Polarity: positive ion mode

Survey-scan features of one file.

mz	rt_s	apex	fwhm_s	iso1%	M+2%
551.429	975	5.5e1	6	-	-
582.486	975	5.2e1	7	-	-
419.332	975	4.6e1	7	-	-
535.395	975	4.1e1	4	-	-
788.609	975	4.0e1	6	-	-
341.275	975	3.9e1	5	-	-
403.305	975	3.4e1	6	-	-
598.534	976	9.9e1	6	-	-
506.463	976	9.9e1	3	-	-
518.454	976	9.3e1	9	-	-
547.493	976	9.1e1	7	-	-
464.412	976	8.8e1	20	-	-
466.426	976	8.8e1	3	-	-
365.282	976	6.7e1	6	-	-
322.294	976	4.2e1	4	-	-
382.332	976	4.1e1	5	-	-
195.122	976	3.8e1	12	-	-
465.406	976	1.2e2	69	-	-
588.535	976	1.2e2	12	-	-
616.471	976	1.0e2	10	-	-
447.361	976	1.0e2	22	-	-
459.346	976	9.9e1	5	-	-
452.395	976	9.9e1	3	-	-
463.393	976	9.8e1	17	-	-
505.445	976	9.7e1	14	-	-
648.630	976	9.1e1	2	-	-
512.516	976	8.9e1	18	-	-
384.352	976	4.2e1	11	-	-
500.512	976	3.7e1	5	-	-
561.502	977	1.0e2	5	-	-
519.463	977	9.4e1	4	-	-
521.479	977	8.9e1	5	-	-
567.562	977	8.9e1	10	-	-
544.472	977	8.6e1	12	-	-
613.525	977	8.5e1	6	-	-
476.412	977	7.4e1	11	-	-
611.508	977	6.6e1	9	-	-
601.508	977	1.1e2	11	-	-
642.215	977	9.1e1	4	-	-
475.393	977	8.8e1	14	-	-
